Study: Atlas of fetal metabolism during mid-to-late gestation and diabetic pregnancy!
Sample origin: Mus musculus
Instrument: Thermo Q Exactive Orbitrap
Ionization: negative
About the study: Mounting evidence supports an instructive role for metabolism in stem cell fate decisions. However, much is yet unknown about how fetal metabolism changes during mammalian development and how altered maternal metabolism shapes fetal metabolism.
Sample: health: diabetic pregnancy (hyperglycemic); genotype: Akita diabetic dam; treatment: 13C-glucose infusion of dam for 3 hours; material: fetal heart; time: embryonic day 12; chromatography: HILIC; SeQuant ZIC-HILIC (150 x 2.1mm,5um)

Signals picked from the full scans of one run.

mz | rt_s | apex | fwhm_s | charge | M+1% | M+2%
552.2575 | 368 | 2.3e4 | 13 | - | - | -
144.0651 | 368 | 1.8e4 | 58 | - | - | -
139.0361 | 368 | 1.7e4 | 19 | - | - | -
166.0327 | 368 | 1.6e4 | 32 | - | - | -
232.0929 | 368 | 1.6e4 | 33 | - | - | -
342.1183 | 368 | 1.5e4 | 13 | - | - | -
111.0184 | 371 | 1.6e5 | 26 | - | - | -
120.0651 | 371 | 1.1e5 | 23 | - | - | -
245.1133 | 371 | 9.8e4 | 32 | - | - | -
264.0888 | 371 | 5.9e4 | 23 | - | - | -
159.0397 | 371 | 4.1e4 | 19 | - | - | -
175.0712 | 371 | 3.9e4 | 23 | - | - | -
290.0677 | 371 | 3.8e4 | 19 | - | - | -
199.1075 | 371 | 3.4e4 | 19 | - | - | -
502.2753 | 371 | 3.3e4 | 13 | - | - | -
518.4917 | 371 | 2.8e4 | 33 | 3 | 99 | -
141.0654 | 371 | 2.1e4 | 13 | - | - | -
144.0286 | 371 | 1.6e4 | 19 | - | - | -
213.1848 | 371 | 1.4e4 | 55 | - | - | -
327.1584 | 374 | 1.4e5 | 23 | 1 | 13 | -
185.0053 | 374 | 9.4e4 | 23 | - | - | -
182.9900 | 374 | 8.3e4 | 58 | - | - | -
295.0838 | 374 | 7.4e4 | 16 | - | - | -
544.3068 | 374 | 6.1e4 | 16 | - | - | -
144.9739 | 374 | 4.3e4 | 140 | - | - | -
224.0553 | 374 | 3.2e4 | 36 | - | - | -
304.1005 | 374 | 2.7e4 | 19 | - | - | -
622.3922 | 374 | 2.5e4 | 26 | - | - | -
101.0341 | 374 | 2.2e4 | 16 | - | - | -
194.0443 | 374 | 2.1e4 | 13 | - | - | -
161.0553 | 374 | 1.8e4 | 20 | - | - | -
94.9915 | 374 | 1.7e4 | 124 | - | - | -
227.1026 | 374 | 1.5e4 | 62 | - | - | -
173.1169 | 374 | 1.2e4 | 13 | - | - | -
158.1172 | 378 | 2.2e5 | 26 | 1 | 11 | -
262.1288 | 378 | 1.7e5 | 16 | - | - | -
99.0436 | 378 | 1.7e5 | 26 | - | - | -
73.0280 | 378 | 1.7e5 | 26 | - | - | -
181.0275 | 378 | 1.5e5 | 36 | - | - | -
141.0153 | 378 | 1.5e5 | 23 | - | - | -
135.0453 | 378 | 1.4e5 | 29 | - | - | -
135.0697 | 378 | 1.0e5 | 16 | - | - | -
203.1025 | 378 | 9.1e4 | 23 | - | - | -
225.0369 | 378 | 8.0e4 | 16 | - | - | -
160.0964 | 378 | 7.8e4 | 26 | - | - | -
383.2022 | 378 | 7.3e4 | 16 | - | - | -
191.0548 | 378 | 7.3e4 | 29 | - | - | -
83.0123 | 378 | 5.2e4 | 26 | - | - | -
381.2229 | 378 | 5.1e4 | 16 | - | - | -
178.1072 | 378 | 4.6e4 | 20 | - | - | -
383.1128 | 378 | 4.1e4 | 16 | - | - | -
204.0866 | 378 | 4.0e4 | 23 | - | - | -
542.3271 | 378 | 3.7e4 | 16 | - | - | -
224.9981 | 378 | 3.6e4 | 23 | - | - | -
206.1020 | 378 | 3.4e4 | 20 | - | - | -
622.7929 | 378 | 2.5e4 | 39 | - | - | -
622.9926 | 378 | 2.5e4 | 23 | - | - | -
344.1318 | 378 | 2.2e4 | 13 | - | - | -
97.0256 | 378 | 2.1e4 | 16 | - | - | -
231.0051 | 378 | 2.0e4 | 108 | - | - | -
88.0025 | 378 | 1.9e4 | 65 | - | - | -
390.0962 | 378 | 1.7e4 | 17 | - | - | -
263.0764 | 378 | 1.4e4 | 26 | - | - | -
152.9944 | 378 | 1.2e4 | 13 | - | - | -
146.0232 | 381 | 1.3e5 | 29 | - | - | -
116.0338 | 381 | 8.5e4 | 36 | - | - | -
293.0481 | 381 | 8.2e4 | 17 | - | - | -
296.1341 | 381 | 7.3e4 | 20 | - | - | -
372.1136 | 381 | 6.0e4 | 20 | - | - | -
318.1025 | 381 | 4.0e4 | 17 | - | - | -
518.6587 | 381 | 3.5e4 | 36 | - | - | -
157.0118 | 381 | 3.1e4 | 36 | - | - | -
182.9793 | 381 | 2.8e4 | 83 | - | - | -
358.1253 | 381 | 2.4e4 | 29 | - | - | -
518.3245 | 381 | 2.2e4 | 32 | - | - | -
106.0395 | 381 | 2.2e4 | 13 | - | - | -
258.0740 | 381 | 1.8e4 | 23 | - | - | -
85.0028 | 381 | 1.6e4 | 80 | - | - | -
224.0818 | 381 | 1.3e4 | 52 | - | - | -
211.0001 | 384 | 1.2e5 | 26 | - | - | -
278.0556 | 384 | 9.8e4 | 20 | - | - | -
321.1122 | 384 | 9.0e4 | 20 | - | - | -
135.0326 | 384 | 7.3e4 | 33 | - | - | -
140.9178 | 384 | 5.6e4 | 19 | - | - | -
135.0062 | 384 | 5.0e4 | 26 | - | - | -
135.0353 | 384 | 4.8e4 | 29 | - | - | -
135.0714 | 384 | 4.0e4 | 39 | - | - | -
424.7917 | 384 | 2.9e4 | 26 | 3 | 82 | -
184.9336 | 384 | 2.5e4 | 20 | - | - | -
456.1294 | 384 | 2.2e4 | 13 | - | - | -
343.0869 | 384 | 1.9e4 | 17 | - | - | -
405.6186 | 384 | 1.9e4 | 17 | - | - | -
271.0663 | 387 | 2.4e5 | 19 | 1 | 10 | -
323.0779 | 387 | 2.2e5 | 19 | 1 | 21 | 10
303.0573 | 387 | 1.0e5 | 16 | - | - | -
322.0815 | 387 | 6.0e4 | 19 | - | - | -
142.9157 | 387 | 5.4e4 | 19 | - | - | -
329.0979 | 387 | 5.1e4 | 16 | - | - | -
346.1167 | 387 | 3.7e4 | 16 | - | - | -
299.0610 | 387 | 3.5e4 | 16 | - | - | -
326.0881 | 387 | 2.4e4 | 13 | - | - | -
185.0749 | 387 | 2.1e4 | 23 | - | - | -
292.0666 | 387 | 2.1e4 | 13 | - | - | -
166.0213 | 387 | 1.8e4 | 52 | - | - | -
146.0807 | 391 | 2.2e5 | 16 | - | - | -
197.8066 | 391 | 2.0e5 | 29 | - | - | -
406.1278 | 391 | 1.7e5 | 26 | - | - | -
135.0468 | 391 | 1.5e5 | 23 | - | - | -
195.8096 | 391 | 1.5e5 | 29 | - | - | -
260.9794 | 391 | 1.4e5 | 16 | - | - | -
135.0123 | 391 | 1.3e5 | 19 | - | - | -
80.9153 | 391 | 9.4e4 | 29 | - | - | -
206.0083 | 391 | 8.9e4 | 69 | - | - | -
199.8038 | 391 | 8.7e4 | 29 | - | - | -
192.9871 | 391 | 8.1e4 | 20 | - | - | -
134.8931 | 391 | 8.1e4 | 38 | - | - | -
205.0365 | 391 | 7.1e4 | 19 | - | - | -
207.0285 | 391 | 6.9e4 | 26 | - | - | -
254.0323 | 391 | 6.8e4 | 13 | - | - | -
178.0707 | 391 | 6.2e4 | 26 | - | - | -
216.9529 | 391 | 5.3e4 | 13 | - | - | -
214.9547 | 391 | 5.2e4 | 16 | - | - | -
303.0009 | 391 | 5.0e4 | 26 | - | - | -
199.0598 | 391 | 4.0e4 | 36 | - | - | -
194.0940 | 391 | 3.7e4 | 13 | - | - | -
211.0823 | 391 | 3.4e4 | 23 | - | - | -
194.9841 | 391 | 3.3e4 | 13 | - | - | -
136.8901 | 391 | 2.9e4 | 32 | - | - | -
74.9604 | 391 | 2.5e4 | 29 | - | - | -
309.0623 | 391 | 2.0e4 | 13 | - | - | -
218.0419 | 394 | 2.3e5 | 19 | - | - | -
320.0912 | 394 | 1.6e5 | 22 | 1 | 14 | -
258.9816 | 394 | 1.2e5 | 19 | 1 | 17 | -
282.1185 | 394 | 1.0e5 | 26 | - | - | -
78.9174 | 394 | 9.6e4 | 29 | - | - | -
162.8376 | 394 | 9.3e4 | 16 | - | - | -
96.9791 | 394 | 9.0e4 | 19 | - | - | -
201.0756 | 394 | 8.5e4 | 22 | - | - | -
220.0390 | 394 | 7.8e4 | 19 | - | - | -
134.9866 | 394 | 7.4e4 | 36 | - | - | -
411.0812 | 394 | 7.0e4 | 19 | - | - | -
96.9429 | 394 | 4.9e4 | 16 | - | - | -
218.9397 | 394 | 4.8e4 | 22 | - | - | -
110.9742 | 394 | 4.4e4 | 29 | - | - | -
127.0246 | 394 | 4.0e4 | 19 | - | - | -
135.0196 | 394 | 3.8e4 | 26 | - | - | -
552.9705 | 394 | 3.7e4 | 39 | - | - | -
327.0557 | 394 | 3.7e4 | 13 | - | - | -
220.9365 | 394 | 3.4e4 | 19 | - | - | -
265.0016 | 394 | 3.2e4 | 22 | - | - | -
266.9996 | 394 | 3.1e4 | 16 | - | - | -
226.0380 | 394 | 2.9e4 | 13 | - | - | -
164.8346 | 394 | 2.8e4 | 13 | - | - | -
553.1711 | 394 | 2.6e4 | 45 | - | - | -
378.0958 | 394 | 2.5e4 | 13 | - | - | -
170.0558 | 394 | 2.2e4 | 16 | - | - | -
94.9235 | 397 | 1.8e5 | 22 | - | - | -
139.9830 | 397 | 1.6e5 | 26 | - | - | -
160.8405 | 397 | 1.0e5 | 19 | - | - | -
304.0149 | 397 | 1.0e5 | 25 | - | - | -
196.0637 | 397 | 9.0e4 | 29 | - | - | -
132.8664 | 397 | 7.6e4 | 35 | - | - | -
650.1364 | 397 | 5.9e4 | 25 | 1 | 40 | -
150.8850 | 397 | 5.3e4 | 19 | - | - | -
152.8821 | 397 | 4.8e4 | 19 | - | - | -
170.8320 | 397 | 4.6e4 | 25 | - | - | -
273.1005 | 397 | 4.2e4 | 19 | - | - | -
330.0598 | 397 | 4.0e4 | 22 | - | - | -
219.0865 | 397 | 3.4e4 | 29 | - | - | -
363.9702 | 397 | 3.3e4 | 19 | - | - | -
98.9547 | 397 | 3.2e4 | 13 | - | - | -
289.0691 | 397 | 3.1e4 | 19 | - | - | -
361.9734 | 397 | 3.0e4 | 19 | - | - | -
417.1776 | 397 | 2.8e4 | 22 | - | - | -
188.0663 | 397 | 2.6e4 | 16 | - | - | -
226.9952 | 397 | 2.6e4 | 22 | - | - | -
168.8348 | 397 | 2.5e4 | 19 | - | - | -
460.6412 | 397 | 2.3e4 | 39 | - | - | -
353.0886 | 397 | 2.3e4 | 19 | - | - | -
136.8615 | 397 | 2.2e4 | 29 | - | - | -
457.1441 | 397 | 2.2e4 | 22 | - | - | -
229.0706 | 397 | 2.2e4 | 96 | - | - | -
231.0863 | 397 | 1.8e4 | 74 | - | - | -
251.0957 | 400 | 1.8e5 | 19 | - | - | -
286.0692 | 400 | 1.5e5 | 19 | - | - | -
252.0990 | 400 | 1.5e5 | 19 | - | - | -
317.1077 | 400 | 1.0e5 | 19 | - | - | -
316.0793 | 400 | 9.2e4 | 22 | 1 | 35 | -
306.0119 | 400 | 8.4e4 | 25 | - | - | -
292.0892 | 400 | 8.3e4 | 19 | - | - | -
325.0934 | 400 | 8.3e4 | 19 | - | - | -
322.0998 | 400 | 5.4e4 | 16 | - | - | -
132.0562 | 400 | 4.5e4 | 16 | - | - | -
347.1016 | 400 | 4.4e4 | 19 | - | - | -
269.0151 | 400 | 4.3e4 | 16 | - | - | -
134.8633 | 400 | 4.3e4 | 51 | - | - | -
96.9645 | 400 | 4.1e4 | 19 | - | - | -
362.0265 | 400 | 4.0e4 | 13 | - | - | -
360.0289 | 400 | 3.8e4 | 16 | - | - | -
472.1286 | 400 | 3.8e4 | 13 | - | - | -
